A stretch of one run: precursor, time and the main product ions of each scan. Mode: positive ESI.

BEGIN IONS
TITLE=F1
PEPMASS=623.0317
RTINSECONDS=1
287.9359 38
289.9306 56
291.9262 44
331.9443 99
351.9507 58
353.9464 45
373.9569 43
393.9629 196
413.9694 103
415.9660 115
455.9814 156
457.9790 49
475.9893 173
477.9846 318
540.0036 830
541.0056 103
558.0150 278
623.0319 999
END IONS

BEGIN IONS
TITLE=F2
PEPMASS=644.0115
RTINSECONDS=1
220.9225 51
294.8656 40
326.9145 63
455.9809 61
582.0222 71
602.0280 296
622.0440 74
637.9713 63
644.0095 999
END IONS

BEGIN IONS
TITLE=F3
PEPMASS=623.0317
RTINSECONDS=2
289.9314 50
291.9262 35
331.9432 92
351.9503 64
393.9636 177
413.9699 125
415.9662 115
455.9820 151
457.9772 39
475.9901 170
477.9857 315
478.9861 42
540.0040 799
541.0071 79
558.0157 266
623.0316 999
END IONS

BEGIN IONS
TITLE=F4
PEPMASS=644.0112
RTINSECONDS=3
292.8699 39
327.2196 79
354.8836 38
518.0055 56
525.3120 36
540.0021 72
541.9927 35
602.0169 360
603.0278 58
622.0308 108
637.9802 35
644.0116 999
END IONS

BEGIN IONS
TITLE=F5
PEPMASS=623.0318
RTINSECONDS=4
289.9308 65
290.9156 37
331.9442 101
351.9515 83
353.9473 39
373.9555 37
393.9630 195
413.9700 122
415.9665 119
455.9821 160
457.9801 52
475.9900 198
477.9856 332
478.9849 39
540.0038 866
541.0068 95
558.0139 264
623.0314 999
END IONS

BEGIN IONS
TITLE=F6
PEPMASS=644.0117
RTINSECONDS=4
539.9927 46
551.7874 46
582.0228 47
602.0259 344
603.0184 53
622.0311 128
639.9762 56
644.0115 999
END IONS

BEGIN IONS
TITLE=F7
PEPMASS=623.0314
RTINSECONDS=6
269.9246 42
289.9305 53
290.9148 38
331.9434 98
351.9514 81
393.9623 194
413.9705 110
415.9663 123
455.9808 158
457.9783 52
475.9897 197
477.9845 299
540.0040 854
541.0064 109
558.0148 287
623.0316 999
END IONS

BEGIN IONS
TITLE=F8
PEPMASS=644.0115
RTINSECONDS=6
289.9348 56
325.1642 58
325.2049 49
423.8365 50
517.9939 56
602.0197 428
622.0264 125
637.9699 51
644.0110 999
END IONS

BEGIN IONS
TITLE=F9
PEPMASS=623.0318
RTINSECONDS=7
289.9321 51
290.9149 41
331.9441 104
351.9500 81
353.9457 52
393.9632 213
395.9574 42
413.9708 124
415.9659 103
455.9823 171
457.9788 48
475.9888 215
477.9855 345
540.0041 867
541.0071 92
558.0142 287
623.0320 999
END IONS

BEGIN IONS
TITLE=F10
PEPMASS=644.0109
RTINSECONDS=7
325.2104 66
331.2134 55
341.1932 59
491.7763 41
516.8345 40
602.0264 359
603.0242 43
619.9631 67
622.0271 97
644.0085 999
END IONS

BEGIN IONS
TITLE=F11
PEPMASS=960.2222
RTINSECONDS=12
337.1715 33
339.1845 659
340.1880 223
341.1979 351
342.1995 107
343.2118 35
357.1949 69
622.0320 79
644.0113 999
645.0183 138
749.0989 31
END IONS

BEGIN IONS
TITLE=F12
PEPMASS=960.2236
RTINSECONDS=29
294.9298 33
339.1843 679
340.1856 117
341.2006 320
342.2025 64
343.2155 98
357.1927 125
622.0228 48
644.0117 999
645.0133 238
788.7661 34
850.7397 36
END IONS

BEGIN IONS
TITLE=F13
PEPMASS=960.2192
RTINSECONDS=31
158.9419 31
339.1848 455
340.1899 94
341.2019 330
342.1956 52
343.2170 44
357.1986 87
358.1945 56
622.0347 48
644.0112 999
645.0145 136
646.0090 38
807.4033 31
END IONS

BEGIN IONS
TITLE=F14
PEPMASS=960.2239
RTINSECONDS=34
337.1662 42
339.1819 639
340.1858 180
341.1936 227
342.2027 58
343.2175 68
344.2155 43
357.1932 140
358.1965 53
622.0153 42
644.0121 999
645.0189 178
END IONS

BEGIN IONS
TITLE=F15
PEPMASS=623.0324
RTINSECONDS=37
289.9303 44
331.9442 87
351.9504 56
393.9630 149
413.9698 104
415.9651 99
455.9824 127
457.9794 37
475.9893 150
477.9843 296
540.0035 775
541.0063 79
558.0143 237
623.0319 999
END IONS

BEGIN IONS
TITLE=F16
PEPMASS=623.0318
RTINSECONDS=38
289.9314 49
331.9436 72
351.9519 58
353.9482 39
393.9637 169
413.9697 107
415.9665 103
455.9827 144
457.9778 45
475.9897 168
477.9846 320
540.0037 767
541.0077 88
558.0150 252
623.0322 999
END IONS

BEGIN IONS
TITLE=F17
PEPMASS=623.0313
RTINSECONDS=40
289.9313 60
290.9150 41
331.9442 106
351.9503 86
353.9466 44
373.9573 41
393.9633 198
395.9594 43
413.9709 123
415.9660 121
455.9817 170
457.9802 51
475.9885 205
477.9853 343
540.0038 899
541.0061 107
558.0143 320
623.0317 999
END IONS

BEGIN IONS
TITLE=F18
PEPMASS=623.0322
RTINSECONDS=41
269.9230 40
289.9309 56
331.9430 95
351.9504 70
353.9472 45
373.9550 37
393.9632 178
413.9712 107
415.9669 118
455.9826 167
457.9786 56
475.9886 181
477.9847 326
540.0036 847
541.0044 87
558.0156 277
623.0313 999
END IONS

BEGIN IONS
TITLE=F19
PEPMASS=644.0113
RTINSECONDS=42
331.8927 38
539.9943 85
602.0209 204
603.0270 52
622.0309 57
644.0100 999
END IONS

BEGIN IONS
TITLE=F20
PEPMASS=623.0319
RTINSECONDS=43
289.9309 48
331.9434 90
351.9499 74
353.9462 45
393.9629 167
413.9705 104
415.9653 105
455.9823 156
457.9798 53
475.9886 172
477.9855 322
478.9824 40
540.0039 807
541.0068 87
558.0159 285
623.0313 999
END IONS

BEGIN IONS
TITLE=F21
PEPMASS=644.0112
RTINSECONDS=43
318.8700 46
329.2076 48
331.2143 53
430.7833 57
455.9807 57
539.9997 48
602.0267 312
603.0208 99
617.9653 56
622.0334 97
623.0315 57
637.9705 50
644.0145 999
END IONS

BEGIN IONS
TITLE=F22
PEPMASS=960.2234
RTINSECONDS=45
339.1827 636
340.1856 191
341.1993 289
342.2040 47
343.2184 51
357.1948 65
359.2049 70
644.0120 999
645.0150 141
646.0225 32
END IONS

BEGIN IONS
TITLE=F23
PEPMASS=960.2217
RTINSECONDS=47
339.1834 572
340.1830 121
341.1560 37
341.1990 297
343.2180 62
357.1941 96
622.0243 52
644.0099 999
645.0129 89
END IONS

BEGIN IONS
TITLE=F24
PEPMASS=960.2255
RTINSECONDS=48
339.1836 582
340.1873 237
341.1997 228
342.2025 62
343.2104 60
357.1977 120
358.2052 35
622.0210 49
639.7294 31
644.0107 999
645.0188 72
END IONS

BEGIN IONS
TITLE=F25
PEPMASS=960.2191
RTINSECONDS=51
339.1844 413
340.1826 77
341.2002 242
342.2025 138
343.2155 65
357.1906 157
622.0276 80
644.0103 999
645.0154 167
646.0097 37
END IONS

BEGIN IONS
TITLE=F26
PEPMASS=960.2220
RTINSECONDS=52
339.1841 484
340.1856 139
341.1986 414
343.2138 50
357.1935 97
358.2017 36
508.8509 32
622.0286 65
644.0120 999
645.0225 99
END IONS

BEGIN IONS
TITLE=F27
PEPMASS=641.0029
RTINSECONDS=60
541.9965 230
602.0184 999
603.0323 206
622.0370 206
END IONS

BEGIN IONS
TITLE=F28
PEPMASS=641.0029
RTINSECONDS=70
327.1888 168
434.8704 160
533.8392 157
600.0927 187
602.0185 999
603.0238 225
622.0317 273
623.0184 160
640.9964 306
END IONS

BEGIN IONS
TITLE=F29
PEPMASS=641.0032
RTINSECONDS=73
339.1903 116
538.0125 125
602.0239 999
603.0208 125
637.9788 94
640.9972 178
END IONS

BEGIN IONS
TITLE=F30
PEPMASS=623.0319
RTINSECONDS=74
269.9231 40
289.9306 58
331.9438 105
351.9509 68
353.9460 43
373.9567 37
393.9633 171
413.9707 119
415.9681 114
455.9830 162
457.9778 54
475.9891 193
477.9854 322
540.0040 828
541.0060 109
558.0150 265
623.0317 999
END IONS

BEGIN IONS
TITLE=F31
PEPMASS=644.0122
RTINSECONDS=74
427.0980 35
517.9971 39
540.0029 44
582.0208 52
600.9447 39
602.0238 242
639.9603 39
644.0122 999
END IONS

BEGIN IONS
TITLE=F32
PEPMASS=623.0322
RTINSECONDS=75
289.9315 64
290.9149 42
331.9444 103
351.9510 89
353.9460 40
373.9573 39
393.9630 181
395.9604 43
413.9697 136
415.9651 104
455.9824 159
457.9773 54
475.9899 195
477.9858 319
540.0043 872
541.0063 88
558.0154 282
623.0318 999
END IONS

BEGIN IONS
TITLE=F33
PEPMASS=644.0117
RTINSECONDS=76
274.8990 43
375.0000 47
393.9634 59
538.0060 52
602.0258 392
603.0265 51
622.0261 62
644.0084 999
END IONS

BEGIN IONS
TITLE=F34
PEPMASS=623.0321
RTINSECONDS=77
289.9313 49
290.9148 40
291.9269 44
331.9435 106
351.9511 83
353.9468 44
373.9558 40
393.9635 192
413.9694 113
415.9668 129
455.9822 180
457.9792 61
475.9898 199
477.9844 323
540.0042 839
541.0069 92
558.0154 298
623.0319 999
END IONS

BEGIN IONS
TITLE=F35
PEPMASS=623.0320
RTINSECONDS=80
289.9320 56
331.9440 98
333.9398 36
351.9508 76
353.9460 46
393.9633 169
395.9586 40
413.9698 113
415.9663 121
455.9825 146
457.9787 56
475.9889 165
477.9853 314
478.9854 35
540.0036 806
541.0078 86
558.0151 256
623.0321 999
END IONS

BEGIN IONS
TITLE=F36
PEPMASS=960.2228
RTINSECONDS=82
337.1602 30
339.1819 584
340.1888 149
341.1979 430
342.2043 50
343.2145 60
357.1956 102
622.0341 42
644.0086 999
645.0081 110
END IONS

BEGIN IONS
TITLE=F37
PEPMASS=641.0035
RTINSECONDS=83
327.2150 123
434.8572 115
588.7903 87
602.0244 999
603.0354 144
622.0229 236
640.9981 100
END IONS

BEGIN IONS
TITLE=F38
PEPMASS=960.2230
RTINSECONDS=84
328.2313 31
339.1825 576
340.1861 84
341.1973 203
342.1968 51
343.2141 39
357.1917 100
644.0131 999
645.0126 215
END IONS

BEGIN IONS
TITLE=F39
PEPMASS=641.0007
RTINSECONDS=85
325.2030 280
339.1852 166
410.8434 168
542.1577 177
602.0278 999
603.0175 269
622.0308 698
638.1583 175
641.0082 404
END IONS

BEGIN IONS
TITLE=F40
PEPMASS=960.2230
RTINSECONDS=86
338.1584 31
339.1837 637
340.1868 124
341.1519 40
341.1986 333
342.2035 70
357.1914 87
358.1984 52
622.0272 40
644.0108 999
645.0187 137
701.8903 31
END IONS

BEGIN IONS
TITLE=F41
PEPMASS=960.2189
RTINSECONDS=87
339.1844 431
340.1861 253
341.1997 362
342.2063 56
343.2088 39
357.1920 52
644.0115 999
645.0209 133
END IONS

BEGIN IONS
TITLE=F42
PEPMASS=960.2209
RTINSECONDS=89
337.1624 33
339.1837 500
340.1869 135
341.1998 309
342.2031 83
343.2144 73
357.1902 102
622.0209 32
644.0118 999
645.0150 137
646.0178 60
END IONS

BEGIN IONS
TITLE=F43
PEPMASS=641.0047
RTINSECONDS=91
198.9306 94
206.9109 103
341.2032 110
478.8588 94
513.3245 97
514.7833 119
534.8124 126
582.0236 130
602.0248 999
603.0208 106
622.0276 122
END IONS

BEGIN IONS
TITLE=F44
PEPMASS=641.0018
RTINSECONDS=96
342.8950 140
434.8606 125
602.0283 999
603.0227 214
622.0361 186
641.0055 240
END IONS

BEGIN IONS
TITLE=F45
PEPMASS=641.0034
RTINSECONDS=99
158.9415 157
327.1846 155
341.1950 333
517.3640 160
602.0209 999
603.0187 242
622.0252 211
END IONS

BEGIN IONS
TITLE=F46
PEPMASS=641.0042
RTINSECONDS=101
325.2036 217
327.2221 192
602.0217 999
END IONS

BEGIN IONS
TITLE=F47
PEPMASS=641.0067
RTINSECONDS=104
158.9466 92
339.1752 182
514.8402 141
527.9470 96
544.7977 130
582.0167 102
602.0233 999
603.0148 118
617.1600 94
622.0221 90
END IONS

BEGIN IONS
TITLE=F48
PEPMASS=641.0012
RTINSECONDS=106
325.2087 129
339.1855 192
440.8828 137
582.0091 180
602.0277 999
603.0194 120
619.9626 151
622.0308 151
END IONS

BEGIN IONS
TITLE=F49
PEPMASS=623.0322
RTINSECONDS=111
269.9237 38
289.9303 43
290.9144 37
331.9433 97
351.9505 57
393.9638 176
413.9692 124
415.9662 126
455.9833 167
457.9773 41
475.9899 188
477.9854 293
540.0039 827
541.0065 80
558.0143 258
623.0320 999
END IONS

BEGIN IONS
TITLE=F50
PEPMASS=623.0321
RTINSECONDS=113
289.9301 50
331.9442 94
351.9507 67
353.9463 52
393.9631 195
395.9595 39
413.9702 122
415.9658 100
455.9828 165
457.9784 43
475.9895 171
477.9852 307
478.9837 40
540.0038 891
541.0067 97
558.0150 275
623.0322 999
END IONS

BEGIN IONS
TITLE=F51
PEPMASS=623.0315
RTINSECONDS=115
287.9364 36
289.9303 49
331.9436 93
351.9507 72
393.9629 182
395.9565 38
413.9709 119
415.9664 113
455.9828 141
457.9792 46
475.9896 183
477.9853 300
478.9812 37
540.0043 784
541.0060 93
558.0146 261
623.0317 999
END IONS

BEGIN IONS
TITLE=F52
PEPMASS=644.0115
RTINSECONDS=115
325.2053 70
447.8280 60
582.0030 55
602.0235 348
603.0160 83
622.0276 105
644.0142 999
END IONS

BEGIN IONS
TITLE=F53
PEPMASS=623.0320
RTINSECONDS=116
289.9306 59
331.9436 119
351.9517 83
353.9464 40
373.9570 40
393.9631 200
395.9606 41
413.9700 132
415.9662 125
455.9818 172
457.9770 51
475.9901 203
477.9848 334
540.0036 851
541.0047 99
558.0150 300
623.0320 999
END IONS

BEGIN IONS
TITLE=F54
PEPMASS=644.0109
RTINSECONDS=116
158.9408 63
343.1827 74
393.9604 67
469.2316 51
498.4502 52
540.0048 52
597.9631 59
602.0187 358
622.0253 112
644.0110 999
END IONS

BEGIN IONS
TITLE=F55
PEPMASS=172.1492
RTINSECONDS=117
60.9530 56
87.9840 60
96.9774 69
98.9749 102
103.9792 59
112.0849 57
114.0647 999
121.9957 126
129.0908 61
131.9815 112
149.9915 65
172.1476 47
END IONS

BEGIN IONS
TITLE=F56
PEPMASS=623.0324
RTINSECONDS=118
269.9228 41
289.9309 53
331.9435 97
351.9502 72
353.9455 41
373.9568 39
393.9636 189
413.9708 122
415.9667 114
455.9830 175
457.9789 57
475.9892 189
477.9847 314
540.0038 864
541.0031 84
558.0157 277
559.0160 37
623.0315 999
END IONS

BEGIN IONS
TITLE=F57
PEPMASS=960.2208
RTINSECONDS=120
339.1841 624
340.1899 119
341.2010 361
342.2043 80
343.2168 86
357.1923 125
358.1969 37
622.0182 44
644.0125 999
645.0094 71
END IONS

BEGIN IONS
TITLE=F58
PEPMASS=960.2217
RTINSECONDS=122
158.9417 39
337.1753 46
339.1836 657
340.1860 124
341.1967 294
342.1985 101
343.2201 45
357.1916 117
358.2018 60
622.0336 49
644.0102 999
645.0165 147
END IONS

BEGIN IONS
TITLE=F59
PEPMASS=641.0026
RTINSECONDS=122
304.9048 205
339.1831 142
564.4602 117
602.0201 999
603.0106 191
622.0325 285
637.1326 120
641.0013 312
END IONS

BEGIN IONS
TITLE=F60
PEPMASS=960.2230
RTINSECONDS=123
339.1833 534
340.1871 102
341.1980 361
342.2012 84
343.2161 58
357.1948 152
358.1967 46
622.0302 106
644.0104 999
645.0101 155
646.0165 46
END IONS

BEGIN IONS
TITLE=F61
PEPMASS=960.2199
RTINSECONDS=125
288.9112 32
339.1822 514
340.1850 84
341.1977 272
342.2045 53
343.2135 49
357.1944 136
358.1950 57
622.0312 50
643.9504 30
644.0122 999
645.0215 167
646.0169 65
END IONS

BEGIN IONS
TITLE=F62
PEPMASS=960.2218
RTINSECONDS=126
339.1806 480
340.1918 115
341.1994 368
342.2005 74
343.2148 59
357.1928 87
358.1990 33
622.0304 69
644.0118 999
645.0076 143
646.0005 60
702.9172 37
857.7828 45
END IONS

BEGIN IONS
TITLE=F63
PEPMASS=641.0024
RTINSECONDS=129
288.9043 140
325.2006 220
327.2198 224
340.1922 146
367.9264 137
490.8327 148
602.0284 999
603.0225 334
622.0397 269
END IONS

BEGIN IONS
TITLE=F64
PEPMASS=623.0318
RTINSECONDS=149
269.9243 39
289.9311 48
331.9442 87
351.9508 73
373.9573 39
393.9640 184
413.9703 129
415.9662 104
455.9824 155
457.9796 55
475.9898 153
477.9850 314
478.9847 39
540.0041 867
541.0047 92
558.0146 295
623.0321 999
END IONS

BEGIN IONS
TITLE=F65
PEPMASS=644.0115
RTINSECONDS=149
360.9054 55
517.9985 92
563.9730 63
582.0266 76
602.0208 398
603.0172 61
622.0299 135
644.0114 999
END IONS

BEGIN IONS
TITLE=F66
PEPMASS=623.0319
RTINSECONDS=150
289.9304 60
291.9268 37
331.9451 80
351.9508 56
373.9570 35
393.9640 191
395.9603 35
413.9713 111
415.9667 101
455.9832 162
457.9793 48
475.9897 166
477.9851 294
478.9807 36
540.0035 836
541.0056 89
558.0160 277
623.0317 999
END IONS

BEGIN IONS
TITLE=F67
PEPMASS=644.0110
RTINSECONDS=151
321.8866 58
325.1988 59
341.2001 80
438.8405 54
602.0164 262
622.0414 97
644.0099 999
END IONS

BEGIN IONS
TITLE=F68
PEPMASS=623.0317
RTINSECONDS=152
269.9227 41
289.9319 52
329.9483 39
331.9440 85
351.9510 73
353.9442 39
393.9637 187
395.9591 41
413.9710 114
415.9653 125
455.9824 154
457.9772 44
475.9893 173
477.9852 302
540.0038 833
541.0071 91
558.0150 254
623.0316 999
END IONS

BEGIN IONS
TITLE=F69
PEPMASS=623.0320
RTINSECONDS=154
289.9311 67
331.9430 102
351.9499 60
353.9460 45
393.9641 186
395.9592 46
413.9713 129
415.9667 114
455.9834 169
457.9804 51
475.9899 200
477.9850 324
478.9863 43
540.0040 825
541.0065 100
558.0146 283
559.0172 42
623.0317 999
END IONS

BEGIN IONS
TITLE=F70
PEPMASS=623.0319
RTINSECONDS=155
269.9229 37
289.9314 59
331.9433 121
351.9506 78
393.9630 198
395.9592 41
413.9711 122
415.9671 129
455.9820 168
457.9783 57
475.9893 192
477.9860 358
478.9839 37
540.0038 845
541.0070 103
558.0157 290
623.0316 999
END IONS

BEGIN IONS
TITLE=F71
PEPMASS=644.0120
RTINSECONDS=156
325.2099 58
424.8293 54
518.0041 54
602.0302 195
603.0374 57
622.0310 124
644.0098 999
END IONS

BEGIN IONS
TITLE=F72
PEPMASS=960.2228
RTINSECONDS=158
158.9407 43
339.1828 683
340.1894 88
341.1965 187
357.1953 114
358.2120 32
622.0287 78
644.0106 999
645.0143 216
812.8425 41
END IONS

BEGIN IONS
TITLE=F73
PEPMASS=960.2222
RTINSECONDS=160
339.1842 636
339.2826 34
340.1887 68
341.1979 180
342.2035 60
343.2133 47
357.1995 126
562.8875 34
622.0421 63
644.0106 999
645.0164 171
646.0238 56
766.7226 35
END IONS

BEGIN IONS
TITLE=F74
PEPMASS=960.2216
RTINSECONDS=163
158.9422 50
339.1840 558
340.1841 161
341.1995 449
342.2043 85
343.2141 91
357.1927 181
358.2017 54
541.1636 46
622.0386 54
644.0101 999
645.0121 218
685.5746 38
698.5679 39
704.7397 47
719.9923 47
END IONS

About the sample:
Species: Cyanobacteria
Mass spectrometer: maXis
Run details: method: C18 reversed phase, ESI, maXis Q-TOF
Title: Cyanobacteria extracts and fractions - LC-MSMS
